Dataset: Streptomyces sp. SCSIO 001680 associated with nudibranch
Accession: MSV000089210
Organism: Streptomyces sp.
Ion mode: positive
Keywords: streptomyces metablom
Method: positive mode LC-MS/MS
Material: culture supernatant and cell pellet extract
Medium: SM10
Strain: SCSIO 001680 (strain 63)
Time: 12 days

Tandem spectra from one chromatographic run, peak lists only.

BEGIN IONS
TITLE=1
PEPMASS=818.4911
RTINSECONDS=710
818.485 80
761.442 100
756.487 28
351.233 4
331.209 13
281.200 27
263.193 37
245.186 17
219.176 5
203.185 10
191.152 6
185.179 8
179.155 11
169.137 12
151.133 27
139.137 8
137.123 22
123.150 20
END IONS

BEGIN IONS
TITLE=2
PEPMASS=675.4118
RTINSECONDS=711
643.382 6
611.356 9
593.346 5
515.302 13
363.230 12
331.208 70
281.200 100
263.193 31
245.185 18
235.166 51
217.197 5
203.184 12
199.191 6
191.151 5
189.136 36
185.179 12
179.155 15
169.137 15
163.166 7
151.133 42
149.155 12
145.161 5
139.138 12
137.123 76
135.145 5
125.128 10
123.149 39
109.141 8
END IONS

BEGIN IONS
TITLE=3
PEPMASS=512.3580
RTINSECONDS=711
512.355 100
210.167 21
196.155 33
182.143 6
156.137 49
133.166 3
END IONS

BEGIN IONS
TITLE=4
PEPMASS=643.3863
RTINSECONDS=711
515.305 5
331.208 36
281.200 100
263.193 40
235.167 40
203.184 11
189.137 50
179.154 10
169.138 16
161.150 4
151.133 35
139.138 8
137.123 70
125.128 10
123.150 41
99.125 6
END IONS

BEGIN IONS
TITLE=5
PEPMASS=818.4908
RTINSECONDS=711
818.485 70
761.441 100
756.486 29
351.232 5
331.207 12
281.200 26
263.193 32
245.185 23
219.175 5
203.184 10
185.179 8
179.155 12
169.138 14
161.150 3
153.148 4
151.133 23
139.138 8
137.123 20
133.166 4
125.164 4
123.150 17
END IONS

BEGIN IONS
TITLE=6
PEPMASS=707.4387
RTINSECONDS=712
611.359 7
363.231 14
331.209 26
281.200 100
263.192 43
219.176 5
203.185 10
179.155 18
169.138 18
159.171 4
151.133 29
145.161 5
139.137 11
137.123 17
135.144 6
125.164 11
123.149 46
109.140 14
END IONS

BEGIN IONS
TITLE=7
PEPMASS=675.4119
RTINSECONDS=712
643.382 5
611.357 8
515.304 12
461.296 5
363.231 12
331.208 69
281.200 100
263.192 30
245.185 17
235.167 51
203.184 11
199.191 6
189.136 36
185.179 11
181.170 5
179.154 14
169.137 16
163.165 6
153.148 5
151.133 40
149.155 13
139.138 12
138.126 6
137.123 79
133.166 5
125.128 9
123.150 38
109.141 9
END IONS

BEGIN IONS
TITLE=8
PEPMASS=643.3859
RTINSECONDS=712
515.302 7
331.208 42
281.200 100
263.192 36
245.185 17
235.166 40
219.175 4
217.161 5
203.185 12
199.190 6
190.140 7
189.136 53
185.179 9
179.155 9
175.161 3
169.137 12
163.165 5
159.172 4
157.156 4
153.147 4
151.133 37
149.154 12
145.161 6
139.138 9
137.123 70
133.166 5
125.128 11
123.150 36
END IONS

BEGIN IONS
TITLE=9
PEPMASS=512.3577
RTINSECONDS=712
512.355 100
306.205 5
210.168 27
196.155 40
183.150 7
156.137 62
131.152 4
END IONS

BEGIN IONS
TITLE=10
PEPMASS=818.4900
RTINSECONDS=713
818.485 67
761.440 100
756.485 29
375.194 2
351.233 3
331.209 12
313.201 2
281.199 24
263.192 30
247.164 6
245.186 18
227.179 3
217.196 4
203.184 9
199.189 4
193.167 3
185.179 7
179.155 8
169.137 9
161.149 2
153.148 4
151.133 26
139.138 6
137.123 20
133.166 3
125.164 5
123.150 15
109.141 7
END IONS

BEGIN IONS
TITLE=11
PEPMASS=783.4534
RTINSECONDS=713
783.448 10
719.397 12
625.374 10
471.263 23
439.241 100
407.217 17
375.195 11
343.192 58
331.209 23
281.200 69
263.193 74
245.185 28
219.176 8
203.185 17
191.151 13
185.179 14
179.155 40
175.161 14
169.137 23
153.148 14
151.134 43
143.094 9
139.137 23
137.123 48
135.144 14
125.165 13
123.150 44
99.125 14
END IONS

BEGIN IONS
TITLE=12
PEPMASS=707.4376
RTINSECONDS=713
611.358 8
395.253 14
363.231 13
331.208 23
299.207 6
281.200 100
263.193 44
245.185 18
235.167 6
219.175 6
203.184 12
199.191 5
191.151 6
185.179 11
179.154 18
175.162 4
169.137 16
159.172 4
153.148 8
151.133 27
145.161 3
139.137 11
137.122 13
135.144 7
125.164 11
123.150 37
113.133 4
109.141 16
END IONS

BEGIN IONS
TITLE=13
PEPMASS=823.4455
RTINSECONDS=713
823.441 34
779.453 11
762.446 43
761.443 100
END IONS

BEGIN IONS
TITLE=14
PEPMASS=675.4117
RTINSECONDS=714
643.382 5
611.358 8
515.304 13
461.296 5
363.230 12
331.208 71
313.200 5
282.203 17
281.200 100
263.193 30
245.185 15
235.166 49
203.185 10
199.191 5
189.136 29
185.179 9
181.170 5
179.155 13
169.137 14
151.133 33
149.154 11
145.161 4
139.138 10
138.126 5
137.123 67
125.128 9
123.150 33
109.141 7
END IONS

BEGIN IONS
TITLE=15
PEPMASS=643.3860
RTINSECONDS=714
515.303 7
331.208 42
281.200 100
263.193 33
245.185 16
235.167 43
217.160 4
203.184 10
199.192 4
190.140 8
189.136 51
185.179 8
181.171 4
179.155 8
169.138 11
163.166 4
159.171 4
153.148 4
151.133 31
149.154 14
145.161 4
139.137 8
137.123 68
133.166 5
125.128 9
123.150 35
113.134 4
109.141 8
END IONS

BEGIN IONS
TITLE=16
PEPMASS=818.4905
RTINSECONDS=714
818.485 73
761.441 100
756.485 29
375.192 3
351.233 5
331.209 13
281.201 27
263.193 32
247.165 7
245.186 18
227.179 4
219.176 3
217.198 4
203.185 9
199.190 4
191.151 5
185.179 5
179.155 12
169.137 12
161.150 3
153.148 3
151.133 23
139.138 8
137.123 19
133.166 3
125.164 4
123.149 16
109.141 6
END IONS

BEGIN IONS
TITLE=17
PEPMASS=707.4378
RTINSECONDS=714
611.357 6
395.253 13
363.231 14
331.209 26
299.207 6
281.200 100
263.192 34
245.184 18
235.167 7
219.176 6
217.196 5
203.185 12
199.190 5
191.152 5
185.179 11
179.155 19
169.137 18
161.150 5
153.148 8
151.133 23
149.154 14
139.137 12
137.123 13
135.144 6
125.128 11
123.150 38
113.133 5
109.141 15
END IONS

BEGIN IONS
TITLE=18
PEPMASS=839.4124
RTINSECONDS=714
839.408 100
777.414 19
683.333 5
665.319 10
651.307 26
493.219 7
351.128 2
END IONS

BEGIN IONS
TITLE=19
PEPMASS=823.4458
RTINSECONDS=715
823.441 34
779.454 12
762.446 43
761.443 100
END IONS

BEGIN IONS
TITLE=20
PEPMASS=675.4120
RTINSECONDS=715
643.382 6
611.357 8
515.304 13
461.295 5
363.231 12
331.208 69
281.200 100
263.193 30
245.185 15
235.167 49
203.184 10
199.191 5
189.136 30
185.179 10
181.170 5
179.155 14
169.137 15
163.165 5
151.133 34
149.155 12
139.138 11
138.126 6
137.123 70
135.145 5
125.128 9
123.150 34
109.141 7
99.125 5
END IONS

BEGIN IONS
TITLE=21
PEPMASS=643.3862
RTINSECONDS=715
515.303 6
461.295 3
331.209 40
281.200 100
263.193 37
245.186 16
235.167 44
217.196 4
203.184 11
199.191 5
190.140 6
189.136 57
179.155 8
175.161 3
169.137 13
163.166 6
159.171 5
153.147 5
151.133 36
149.155 13
145.162 6
139.138 9
137.123 67
133.166 5
125.128 12
123.150 35
113.134 5
99.125 5
END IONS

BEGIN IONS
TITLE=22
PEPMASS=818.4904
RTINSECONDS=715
818.486 72
761.441 100
756.486 32
375.194 4
331.209 14
313.202 3
281.200 28
263.193 36
247.164 7
245.186 20
237.182 8
227.179 4
221.191 3
219.175 4
217.197 4
203.185 9
199.190 4
191.152 4
185.180 6
179.155 9
169.137 9
153.148 4
151.133 22
139.138 8
137.123 18
135.144 3
125.165 5
123.150 15
END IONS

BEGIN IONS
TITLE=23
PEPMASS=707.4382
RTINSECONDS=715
611.355 7
395.255 12
363.231 11
331.208 25
281.200 100
263.193 35
245.185 17
235.167 6
219.175 5
203.184 9
191.151 5
185.179 11
179.155 18
175.162 4
169.137 13
159.171 4
153.148 5
151.133 21
149.154 13
145.162 3
139.138 11
137.123 12
133.165 6
125.128 13
123.150 35
119.156 3
113.134 4
END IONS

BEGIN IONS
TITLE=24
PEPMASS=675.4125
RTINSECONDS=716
643.386 6
611.357 9
515.303 12
461.294 5
363.232 13
331.209 66
281.200 100
263.193 34
245.186 17
235.167 47
217.161 5
203.185 11
189.136 39
185.179 10
179.155 13
169.137 16
163.165 6
159.172 6
151.133 42
149.155 15
145.161 5
139.138 12
137.123 84
125.164 10
123.150 44
119.157 5
109.141 9
99.125 6
END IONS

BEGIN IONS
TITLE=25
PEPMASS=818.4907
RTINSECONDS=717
818.485 81
761.442 100
756.487 29
331.209 12
281.200 30
263.192 30
245.185 20
219.174 5
203.184 10
185.179 6
179.155 12
169.137 15
161.152 3
153.112 3
151.133 20
139.138 8
137.123 21
125.165 5
123.150 18
END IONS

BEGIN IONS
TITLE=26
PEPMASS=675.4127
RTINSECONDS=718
611.356 8
515.301 11
331.208 67
281.200 100
263.193 36
235.167 52
219.176 5
203.185 15
189.136 42
179.155 20
169.137 17
153.147 4
151.133 44
145.160 5
139.138 15
137.123 91
125.128 10
123.150 43
113.133 6
END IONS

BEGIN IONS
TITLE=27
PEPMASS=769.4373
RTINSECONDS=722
769.431 28
707.435 9
593.346 8
407.216 30
375.193 16
331.209 30
263.193 100
245.186 14
235.166 5
219.176 9
203.184 7
193.167 11
191.152 10
183.112 9
179.155 36
175.162 8
163.165 8
153.112 29
149.155 22
139.137 31
137.123 68
135.144 12
125.164 17
123.150 27
99.126 19
95.133 9
END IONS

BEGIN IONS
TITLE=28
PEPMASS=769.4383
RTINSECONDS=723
769.434 32
707.432 11
669.359 7
625.374 8
407.217 34
363.231 16
331.210 32
263.192 100
245.186 10
225.113 6
219.176 8
203.184 5
191.150 9
183.113 11
179.155 24
177.139 7
155.127 11
153.111 28
149.154 24
145.163 5
139.137 19
137.123 53
125.164 15
123.150 26
121.134 5
109.141 24
99.126 15
END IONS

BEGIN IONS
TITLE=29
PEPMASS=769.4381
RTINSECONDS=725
769.432 35
707.436 13
675.413 7
643.381 11
593.347 9
457.251 8
407.215 35
375.192 17
331.209 35
263.192 100
245.186 10
225.113 7
201.169 7
193.166 8
191.151 10
183.113 9
179.155 34
177.139 9
165.144 9
159.171 8
153.111 20
149.154 20
145.161 7
139.138 23
137.123 61
125.164 12
123.150 31
99.126 16
END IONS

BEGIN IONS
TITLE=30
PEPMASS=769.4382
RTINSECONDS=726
769.433 29
737.411 8
707.435 9
675.410 10
625.371 9
593.349 8
457.253 6
407.217 27
375.193 15
333.223 7
331.209 37
263.193 100
245.185 8
203.184 7
193.167 8
191.152 9
183.113 10
179.155 31
175.162 6
161.150 6
153.112 21
149.155 20
139.138 22
137.123 51
135.144 10
125.165 12
123.150 25
99.126 12
END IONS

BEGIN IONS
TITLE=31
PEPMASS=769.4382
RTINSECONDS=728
769.433 29
737.408 9
707.434 12
675.408 9
643.387 7
625.371 8
593.350 7
407.217 35
375.194 17
331.209 34
281.200 8
263.193 100
245.186 11
219.175 8
193.168 7
191.152 9
183.112 8
179.155 26
161.150 7
155.126 11
153.111 23
149.155 23
139.138 22
137.123 50
135.145 9
125.165 13
123.150 26
99.126 14
END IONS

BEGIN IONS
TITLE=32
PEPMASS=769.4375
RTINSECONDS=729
769.431 31
737.407 10
707.431 12
643.381 9
625.371 8
593.348 7
457.248 7
407.217 33
375.193 14
363.229 13
333.223 8
331.208 29
263.192 100
245.185 9
193.166 9
191.151 8
183.113 9
179.154 24
177.139 7
161.149 7
153.111 18
149.154 18
139.138 18
137.123 45
133.166 9
125.164 13
123.150 22
99.125 13
END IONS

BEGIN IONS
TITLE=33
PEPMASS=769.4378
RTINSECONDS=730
769.432 29
737.406 8
707.433 13
675.407 7
643.381 9
593.348 7
407.216 28
375.193 12
363.231 11
333.223 7
331.208 24
263.192 100
245.185 9
193.168 7
191.151 8
183.111 7
179.154 19
177.140 9
155.126 7
153.111 19
149.154 21
139.137 22
137.123 53
135.144 8
133.165 7
125.164 16
123.149 21
99.125 15
END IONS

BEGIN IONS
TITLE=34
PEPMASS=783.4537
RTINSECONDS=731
783.446 31
721.449 25
689.422 14
657.396 16
625.368 16
593.346 10
407.216 20
363.231 16
333.223 9
331.208 34
263.192 100
247.164 10
203.185 8
191.151 11
183.113 11
179.155 24
161.150 9
155.126 11
153.111 19
149.155 21
139.138 17
137.122 67
135.144 14
125.164 10
123.149 21
113.134 11
109.141 25
99.125 12
END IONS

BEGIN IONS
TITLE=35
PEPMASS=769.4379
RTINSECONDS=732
769.432 31
737.407 9
707.434 13
675.410 7
643.383 9
593.344 8
457.248 9
407.216 24
375.194 13
363.231 11
331.208 29
319.209 8
263.192 100
245.185 8
191.151 8
183.113 9
179.155 21
161.149 7
153.111 19
151.133 9
149.154 17
139.137 17
137.123 46
135.145 10
133.166 8
125.164 11
123.149 20
99.125 14
END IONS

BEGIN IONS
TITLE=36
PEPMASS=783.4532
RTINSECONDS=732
783.449 26
721.447 30
689.422 15
657.397 17
625.371 15
593.347 16
407.217 24
375.194 10
363.233 17
333.224 10
331.209 35
263.193 100
247.164 10
193.166 14
183.111 9
179.155 32
175.160 10
163.165 9
155.127 10
153.112 18
149.154 18
139.137 27
137.123 67
135.144 12
125.165 15
123.150 26
109.141 28
99.125 14
END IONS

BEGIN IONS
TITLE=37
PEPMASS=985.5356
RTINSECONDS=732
985.529 93
967.521 9
941.540 15
923.529 100
905.516 7
END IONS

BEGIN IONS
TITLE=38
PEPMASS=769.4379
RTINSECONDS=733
769.434 30
737.407 9
707.434 12
675.410 9
643.383 9
457.250 8
407.217 31
375.193 14
363.231 12
333.224 9
331.209 28
319.210 9
263.193 100
245.186 9
193.167 8
191.151 9
179.155 21
153.112 18
151.133 12
149.155 18
147.176 8
139.138 15
137.123 48
135.145 8
133.166 8
125.165 14
123.150 19
99.126 14
END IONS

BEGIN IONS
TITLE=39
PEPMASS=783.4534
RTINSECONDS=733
783.452 28
721.449 28
689.424 13
657.398 15
625.372 17
593.348 14
407.217 19
375.194 10
363.232 19
333.224 11
331.209 32
263.193 100
247.165 11
219.176 8
193.166 9
191.152 8
179.155 26
155.126 8
153.112 14
151.134 14
149.155 18
139.138 21
137.123 61
135.145 10
125.165 15
123.150 23
109.141 28
99.126 18
END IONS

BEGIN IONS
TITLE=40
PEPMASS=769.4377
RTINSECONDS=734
769.433 27
737.407 8
707.432 10
643.383 9
457.249 9
407.217 30
375.193 14
363.231 11
333.224 9
331.208 28
319.211 9
263.193 100
245.186 10
225.112 9
193.167 9
191.152 10
183.112 10
179.155 25
153.112 24
151.133 12
149.155 20
147.176 8
139.138 17
137.123 54
135.144 10
125.164 15
123.150 23
99.126 18
END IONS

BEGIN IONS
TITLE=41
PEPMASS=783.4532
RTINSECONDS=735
783.448 27
721.449 25
689.424 15
669.362 9
657.397 15
625.374 20
593.350 13
407.217 22
375.194 10
363.231 18
333.225 9
331.209 36
263.193 100
247.164 12
193.166 12
179.155 26
175.162 8
159.171 8
153.112 16
151.133 15
149.154 20
139.138 20
137.123 69
135.144 11
125.164 14
123.150 24
109.141 25
99.126 11
END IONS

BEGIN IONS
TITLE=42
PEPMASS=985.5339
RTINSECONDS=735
985.529 94
967.518 7
923.530 100
905.518 6
263.195 2
END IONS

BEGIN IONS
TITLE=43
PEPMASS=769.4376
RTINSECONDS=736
769.431 30
737.406 9
707.431 12
675.407 9
643.381 9
407.215 31
375.193 14
363.230 11
333.224 10
331.207 28
319.209 9
263.192 100
245.185 12
193.166 8
191.152 10
179.154 23
155.126 8
153.111 22
151.133 12
149.154 20
147.175 9
139.137 18
137.122 53
135.144 9
133.166 8
125.164 13
123.149 21
99.125 17
END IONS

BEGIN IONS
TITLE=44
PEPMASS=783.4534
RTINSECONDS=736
783.446 27
721.447 24
689.425 11
669.359 9
657.397 15
625.369 14
593.346 11
407.215 24
375.192 8
363.230 16
333.222 10
331.208 36
263.192 100
245.186 11
193.166 9
191.152 9
179.154 29
167.158 8
161.150 8
153.112 18
149.154 21
139.137 27
137.123 67
135.144 12
125.164 15
123.150 26
109.141 25
99.125 16
END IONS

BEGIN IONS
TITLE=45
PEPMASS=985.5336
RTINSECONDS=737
985.528 96
967.516 7
923.528 100
905.518 6
263.192 2
END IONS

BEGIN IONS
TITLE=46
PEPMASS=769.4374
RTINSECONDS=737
769.432 29
737.406 9
707.433 11
675.408 8
643.383 8
457.249 9
407.215 30
375.192 15
363.230 11
333.222 9
331.207 27
319.210 10
263.192 100
245.185 10
193.166 8
191.151 8
183.112 8
179.155 23
153.111 19
151.133 11
149.154 19
139.138 17
137.123 48
135.144 9
133.166 8
125.164 15
123.149 21
99.125 15
END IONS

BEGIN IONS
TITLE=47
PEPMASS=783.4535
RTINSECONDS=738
783.447 29
721.448 29
689.423 14
657.396 15
625.371 16
593.346 15
407.216 20
375.193 10
363.230 15
333.222 9
331.207 33
319.209 10
263.192 100
247.163 11
193.166 11
191.151 9
179.155 26
161.149 9
153.111 19
151.133 16
149.154 23
139.137 24
137.123 68
135.144 12
125.164 16
123.149 32
109.141 28
99.125 15
END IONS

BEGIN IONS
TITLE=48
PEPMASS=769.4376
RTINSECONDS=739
769.433 30
737.407 9
707.433 13
643.383 10
457.249 9
407.216 30
375.194 12
363.230 11
333.223 9
331.208 27
319.209 10
263.192 100
245.186 9
225.112 8
191.151 9
183.112 8
179.155 22
153.111 20
151.133 10
149.155 19
147.176 8
139.138 17
137.123 53
135.144 9
133.166 8
125.164 13
123.150 21
99.125 17
END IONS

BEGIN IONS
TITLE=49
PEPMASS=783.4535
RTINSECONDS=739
783.447 25
721.449 26
689.423 11
669.362 9
657.397 15
625.373 18
593.347 11
407.216 20
375.193 12
363.230 16
333.224 9
331.209 36
263.192 100
245.185 11
193.165 10
191.152 9
183.112 9
179.155 29
153.112 17
151.133 15
149.154 18
139.138 22
137.123 65
135.144 12
125.164 14
123.150 26
109.141 25
99.126 13
END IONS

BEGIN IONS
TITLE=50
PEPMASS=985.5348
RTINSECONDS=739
985.529 100
967.519 8
941.539 14
923.528 99
905.519 7
END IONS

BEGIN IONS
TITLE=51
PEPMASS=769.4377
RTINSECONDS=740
769.433 30
737.408 9
707.433 12
675.408 9
643.384 11
457.249 10
407.216 33
375.193 16
363.231 12
333.224 10
331.208 28
319.210 10
263.192 100
245.185 10
191.152 9
183.112 8
179.155 22
155.126 8
153.111 22
151.133 11
149.154 18
139.137 17
137.123 52
135.144 9
133.166 8
125.164 14
123.150 20
99.125 16
END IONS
